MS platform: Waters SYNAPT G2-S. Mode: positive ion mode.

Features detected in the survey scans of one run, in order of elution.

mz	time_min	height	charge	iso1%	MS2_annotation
404.998	1.04	3.2e3	-	-
247.108	1.04	3.0e3	-	-
146.082	1.10	2.4e4	-	-
212.054	1.10	5.4e3	-	-
123.045	1.10	5.4e3	-	-
139.003	1.10	5.1e3	-	-
160.109	1.18	2.3e4	-	-
344.059	1.18	1.5e4	-	-
136.076	1.18	1.2e4	-	-
204.135	1.18	8.2e3	-	-
239.100	1.18	6.7e3	-	-
182.082	1.18	6.0e3	-	-
199.022	1.18	5.0e3	-	-
245.064	1.18	4.6e3	-	-
303.069	1.18	4.1e3	-	-
241.155	1.23	3.6e4	-	-
231.084	1.23	2.0e4	1	8
216.032	1.23	1.5e4	-	-
247.129	1.23	1.4e4	1	13
262.038	1.23	1.2e4	-	-
284.020	1.23	1.1e4	-	-
118.087	1.23	8.3e3	-	-
367.064	1.23	6.9e3	1	20
290.160	1.23	5.2e3	-	-
306.002	1.23	5.0e3	-	-
185.067	1.23	4.8e3	-	-
204.064	1.23	4.3e3	-	-
198.074	1.23	4.0e3	-	-
384.115	1.23	4.0e3	-	-
230.102	1.23	3.7e3	-	-
157.073	1.23	3.7e3	-	-
269.110	1.23	3.2e3	-	-
170.093	1.31	1.7e4	-	-
136.062	1.31	8.7e3	-	-
252.073	1.31	4.3e3	1	19
245.161	1.31	4.0e3	-	-
132.044	1.31	3.3e3	-	-
174.124	1.37	6.6e4	1	8
326.087	1.37	1.6e4	-	-
136.040	1.37	1.1e4	-	-
330.060	1.37	7.0e3	-	-
150.055	1.37	3.7e3	-	-
173.079	1.45	9.8e4	1	6
153.067	1.45	6.2e4	1	7
144.066	1.45	1.6e4	-	-
110.061	1.45	3.7e3	-	-
189.044	1.45	3.4e3	-	-
235.049	1.45	3.2e3	-	-
190.017	1.45	3.1e3	-	-
182.068	1.51	2.9e4	-	-
276.144	1.51	2.2e4	-	-
168.063	1.51	8.1e3	-	-
187.058	1.51	6.7e3	-	-
166.050	1.51	6.4e3	-	-
184.060	1.51	4.5e3	-	-
261.098	1.51	3.3e3	-	-
149.023	1.51	3.1e3	-	-
257.114	1.56	1.7e4	1	12
407.116	1.56	1.6e4	-	-
166.086	1.56	1.1e4	-	-
343.063	1.56	7.6e3	-	-
232.064	1.56	4.3e3	-	-
251.137	1.56	3.6e3	-	-
183.052	1.64	4.0e4	-	-
260.150	1.64	2.5e4	-	-
203.082	1.64	9.9e3	-	-
139.051	1.64	8.5e3	-	-
254.112	1.64	7.6e3	-	-
122.025	1.64	3.0e3	-	-
180.088	1.70	3.9e4	1	11
154.050	1.70	3.0e4	-	-
312.130	1.70	5.6e3	-	-
334.113	1.70	5.6e3	1	16
125.024	1.70	4.3e3	-	-
242.046	1.70	4.3e3	-	-
150.092	1.70	4.2e3	-	-
167.057	1.78	1.5e5	-	-
262.165	1.78	3.3e4	-	-
288.144	1.78	2.3e4	-	-
239.100	1.78	2.0e4	-	-
227.103	1.78	1.3e4	-	-
152.033	1.78	1.0e4	-	-
223.106	1.78	8.3e3	-	-
226.119	1.78	7.7e3	-	-
181.050	1.78	5.0e3	-	-
210.076	1.78	3.9e3	-	-
209.093	1.78	3.6e3	-	-
222.075	1.78	3.3e3	-	-
367.150	1.84	1.5e5	-	-
247.129	1.84	8.0e4	-	-
120.081	1.84	5.4e4	-	-	C8H10N+
118.087	1.84	3.3e4	-	-
346.223	1.84	2.3e4	-	-
182.080	1.84	2.1e4	-	-
353.085	1.84	1.0e4	-	-
221.092	1.84	8.7e3	-	-
211.108	1.84	7.1e3	-	-
269.111	1.84	6.5e3	-	-
169.098	1.84	6.2e3	-	-
230.081	1.84	6.2e3	-	-
325.053	1.84	6.0e3	-	-
132.066	1.84	5.8e3	-	-
127.040	1.84	5.5e3	-	-
245.098	1.84	4.5e3	-	-
183.077	1.84	4.1e3	-	-
251.101	1.84	4.0e3	-	-
253.117	1.84	3.6e3	-	-
156.079	1.84	3.0e3	-	-
290.160	1.92	9.1e4	-	-
302.160	1.92	6.1e4	-	-
197.067	1.92	5.2e4	-	-
148.113	1.92	2.8e4	-	-
184.097	1.92	2.0e4	-	-
129.055	1.92	1.5e4	-	-
171.063	1.92	1.5e4	-	-
417.100	1.92	1.4e4	-	-
274.165	1.92	1.4e4	-	-
130.051	1.92	1.3e4	-	-
381.079	1.92	1.1e4	-	-
223.095	1.92	9.1e3	-	-
401.142	1.92	8.8e3	-	-
217.105	1.92	8.4e3	-	-
237.124	1.92	7.7e3	-	-
198.074	1.92	7.4e3	-	-
192.102	1.92	7.3e3	-	-
255.084	1.92	6.6e3	-	-
170.081	1.92	6.3e3	-	-
175.087	1.92	6.2e3	-	-
116.071	1.92	5.2e3	-	-
107.050	1.92	5.0e3	-	-
213.074	1.92	4.6e3	-	-
196.097	1.92	4.4e3	-	-
240.123	1.92	4.3e3	-	-
194.118	1.92	3.7e3	-	-
299.109	1.92	3.7e3	-	-
264.087	1.92	3.7e3	-	-
245.081	1.92	3.6e3	-	-
224.091	1.92	3.2e3	-	-
207.111	1.98	2.2e5	-	-
181.073	1.98	1.5e5	-	-
121.029	1.98	1.1e5	-	-
126.092	1.98	8.8e4	-	-
132.045	1.98	8.5e4	-	-
275.110	1.98	5.9e4	-	-
201.124	1.98	2.7e4	-	-
157.084	1.98	1.8e4	-	-
274.118	1.98	1.8e4	-	-
136.062	1.98	1.6e4	-	-
195.113	1.98	8.0e3	-	-
199.022	1.98	7.8e3	-	-
229.119	1.98	6.1e3	-	-
326.160	1.98	5.7e3	-	-
255.134	1.98	5.3e3	-	-
172.097	1.98	4.8e3	-	-
277.116	1.98	4.5e3	-	-
238.107	1.98	4.3e3	-	-
155.070	1.98	3.8e3	-	-
292.121	1.98	3.2e3	-	-
286.073	1.98	3.1e3	-	-
188.071	2.04	1.2e6	-	-
146.061	2.04	5.4e5	-	-
144.081	2.04	1.7e5	-	-
118.066	2.04	1.5e5	-	-
205.098	2.04	1.2e5	-	-
170.061	2.04	6.7e4	-	-
399.126	2.04	6.1e4	1	17
316.176	2.04	5.6e4	-	-
385.147	2.04	5.0e4	1	18
132.102	2.04	3.5e4	-	-
151.039	2.04	3.4e4	-	-
302.196	2.04	3.3e4	-	-
134.061	2.04	2.2e4	-	-
115.055	2.04	1.6e4	-	-
344.207	2.04	1.5e4	-	-
160.076	2.04	1.1e4	-	-
130.066	2.04	1.1e4	-	-
286.140	2.04	9.8e3	-	-
141.056	2.04	9.5e3	-	-
139.040	2.04	8.9e3	-	-
111.045	2.04	8.8e3	-	-
137.060	2.04	8.4e3	-	-
283.128	2.04	7.4e3	-	-
213.124	2.04	6.7e3	-	-
387.161	2.04	6.5e3	-	-
128.071	2.04	6.0e3	-	-
198.113	2.04	5.7e3	-	-
197.092	2.04	5.0e3	-	-
117.071	2.04	4.9e3	-	-
173.056	2.04	4.8e3	-	-
123.045	2.04	4.3e3	-	-
183.113	2.04	3.9e3	-	-
269.150	2.04	3.5e3	-	-
145.064	2.04	3.3e3	-	-
211.058	2.12	1.1e5	-	-
333.116	2.12	6.3e4	-	-
162.056	2.12	4.7e4	-	-
289.126	2.12	1.7e4	-	-
127.039	2.12	1.6e4	-	-
165.055	2.12	1.5e4	-	-
235.108	2.12	1.2e4	-	-
209.129	2.12	1.1e4	-	-
241.105	2.12	7.5e3	-	-
185.081	2.12	6.3e3	-	-
208.097	2.12	5.7e3	-	-
153.055	2.12	5.5e3	-	-
164.071	2.12	5.4e3	-	-
169.134	2.12	5.4e3	-	-
163.039	2.12	4.5e3	-	-
244.061	2.12	3.9e3	-	-
204.066	2.12	3.6e3	-	-
288.181	2.18	5.1e4	-	-
166.087	2.18	2.4e4	-	-
317.120	2.18	2.3e4	-	-
197.129	2.18	1.8e4	-	-
239.089	2.18	9.8e3	-	-
327.142	2.18	7.9e3	-	-
154.087	2.18	7.0e3	-	-
273.095	2.18	5.3e3	-	-
194.080	2.18	5.1e3	-	-
252.086	2.18	4.8e3	-	-
403.158	2.18	4.5e3	-	-
195.064	2.18	4.5e3	-	-
441.172	2.18	3.8e3	-	-
181.086	2.18	3.5e3	-	-
357.116	2.18	3.3e3	-	-
240.086	2.18	3.0e3	-	-
147.045	2.26	6.9e4	-	-
381.116	2.26	3.3e4	1	19
119.050	2.26	2.1e4	-	-
393.079	2.26	1.7e4	-	-
439.158	2.26	1.2e4	-	-
205.085	2.26	8.1e3	-	-
263.139	2.26	7.8e3	-	-
325.126	2.26	6.7e3	-	-
179.071	2.26	6.5e3	-	-
342.191	2.26	5.9e3	-	-
225.124	2.26	5.2e3	-	-
209.116	2.26	4.7e3	-	-
152.071	2.26	4.5e3	-	-
223.133	2.26	4.2e3	-	-
192.067	2.26	4.1e3	-	-
343.138	2.26	3.9e3	-	-
133.102	2.26	3.9e3	-	-
383.096	2.26	3.8e3	-	-
212.091	2.26	3.4e3	-	-
229.067	2.26	3.3e3	-	-
205.122	2.26	3.2e3	-	-
243.134	2.32	1.4e5	1	11
134.061	2.32	8.8e4	-	-	C8H8NO+
330.191	2.32	7.3e4	-	-
226.108	2.32	2.5e4	-	-
395.094	2.32	1.9e4	1	18
401.142	2.32	9.9e3	1	20
219.063	2.32	7.5e3	-	-
149.060	2.32	7.0e3	-	-
167.107	2.32	5.6e3	-	-
207.065	2.32	4.5e3	-	-
163.076	2.32	4.3e3	-	-
276.126	2.32	4.1e3	-	-
379.100	2.32	3.3e3	-	-
287.100	2.40	1.7e6	-	-
118.066	2.40	3.1e5	-	-
130.051	2.40	2.5e5	1	5
177.055	2.40	6.5e4	1	9
248.092	2.40	4.5e4	-	-
340.176	2.40	4.0e4	1	19
136.076	2.40	3.5e4	-	-
145.029	2.40	3.3e4	-	-
129.067	2.40	3.3e4	-	-
247.108	2.40	2.9e4	-	-
274.069	2.40	2.2e4	-	-
147.078	2.40	1.9e4	-	-
344.207	2.40	1.6e4	-	-
123.045	2.40	1.6e4	-	-
300.180	2.40	1.2e4	-	-
219.113	2.40	9.5e3	-	-
117.034	2.40	8.3e3	-	-
220.097	2.40	6.2e3	-	-
180.065	2.40	6.0e3	-	-
467.189	2.40	4.2e3	-	-
263.089	2.40	3.3e3	-	-
265.117	2.46	3.3e5	-	-
397.110	2.46	2.0e4	-	-
196.095	2.46	1.6e4	-	-
229.105	2.46	1.4e4	-	-
221.079	2.46	1.1e4	-	-
267.121	2.46	1.0e4	-	-
237.074	2.46	7.3e3	-	-
231.063	2.46	6.2e3	-	-
197.118	2.46	5.5e3	-	-
395.131	2.46	4.7e3	-	-
350.087	2.46	4.7e3	-	-
105.071	2.46	4.6e3	-	-
246.074	2.46	4.0e3	-	-
359.131	2.46	4.0e3	-	-
385.110	2.46	3.2e3	-	-
130.066	2.52	3.7e4	-	-
292.158	2.52	3.3e4	-	-
425.178	2.52	2.0e4	1	21
283.115	2.52	1.9e4	1	15
223.095	2.52	1.1e4	-	-
326.197	2.52	7.9e3	-	-
285.130	2.52	4.6e3	-	-
191.143	2.52	4.6e3	-	-
309.132	2.52	3.9e3	-	-
165.092	2.52	3.6e3	-	-
302.197	2.60	1.4e5	1	16
335.074	2.60	2.6e4	-	-
239.090	2.60	2.2e4	-	-
367.136	2.60	1.1e4	-	-
480.186	2.60	1.0e4	-	-
269.136	2.60	1.0e4	-	-
316.212	2.60	4.5e3	-	-
225.110	2.66	4.0e5	-	-
135.045	2.66	5.7e4	-	-
146.061	2.66	2.3e4	-	-
149.097	2.66	1.7e4	-	-
107.050	2.66	5.5e3	-	-
249.111	2.66	5.2e3	-	-
107.086	2.66	4.8e3	-	-
121.102	2.66	4.0e3	-	-
191.106	2.66	3.8e3	-	-
374.085	2.74	8.2e4	1	15
241.105	2.74	7.5e4	-	-
211.145	2.74	2.1e4	-	-
328.212	2.74	2.1e4	1	18
369.152	2.74	1.9e4	-	-
294.170	2.74	1.7e4	-	-
316.152	2.74	1.6e4	-	-
299.146	2.74	7.7e3	-	-
254.100	2.74	7.4e3	-	-
425.141	2.74	6.7e3	-	-
119.086	2.74	4.2e3	-	-
373.147	2.74	4.0e3	-	-
137.097	2.74	3.3e3	-	-
235.169	2.80	4.4e4	1	16
451.193	2.80	2.2e4	1	22
177.128	2.80	1.4e4	-	-
429.212	2.80	1.1e4	-	-
411.201	2.80	9.9e3	-	-
423.162	2.80	6.8e3	-	-
387.126	2.80	6.1e3	-	-
330.227	2.80	5.1e3	-	-
253.180	2.80	4.9e3	-	-
365.120	2.80	4.4e3	-	-
199.022	2.88	1.7e4	-	-
109.065	2.88	5.8e3	-	-
193.087	2.88	5.1e3	-	-
151.076	2.88	4.6e3	-	-
265.106	2.94	1.6e4	1	13
191.071	2.94	6.7e3	-	-
421.146	2.94	5.4e3	-	-
307.115	2.94	5.1e3	-	-
249.111	2.94	4.9e3	-	-
167.071	2.94	3.7e3	-	-
344.207	2.99	7.8e4	1	17
397.111	2.99	5.3e4	-	-
221.079	2.99	2.7e4	-	-
383.131	2.99	2.0e4	1	19
163.076	2.99	1.1e4	-	-
207.101	2.99	6.9e3	1	11
135.081	2.99	4.2e3	-	-
279.132	3.07	3.1e4	-	-
399.126	3.07	3.0e4	1	17
208.095	3.07	2.5e4	-	-
223.095	3.07	1.3e4	-	-
227.126	3.07	1.2e4	-	-
225.110	3.07	9.6e3	-	-
230.078	3.07	6.6e3	-	-
425.141	3.07	6.2e3	-	-
311.147	3.07	6.0e3	-	-
311.183	3.07	3.7e3	-	-
316.212	3.13	2.4e4	-	-
451.194	3.13	1.7e4	-	-
239.090	3.13	1.2e4	-	-
209.080	3.13	1.0e4	-	-
123.081	3.13	8.9e3	-	-
217.159	3.13	6.9e3	-	-
151.076	3.13	6.8e3	-	-
427.157	3.13	3.9e3	1	24
267.121	3.21	1.6e4	-	-
291.131	3.21	7.5e3	-	-
304.155	3.21	7.5e3	-	-
191.107	3.21	5.7e3	-	-
381.115	3.21	5.2e3	-	-
287.147	3.21	3.6e3	-	-
453.209	3.21	3.5e3	-	-
191.071	3.27	6.5e4	-	-
163.076	3.27	6.6e3	-	-
365.121	3.27	5.4e3	-	-
209.116	3.27	5.1e3	-	-
449.178	3.27	4.0e3	-	-
463.157	3.35	1.2e4	1	18
120.082	3.35	9.6e3	-	-
260.090	3.35	9.6e3	-	-
387.162	3.35	4.5e3	-	-
309.131	3.35	4.4e3	-	-
229.122	3.35	3.8e3	-	-
253.105	3.35	3.7e3	-	-
345.153	3.41	7.8e4	-	-
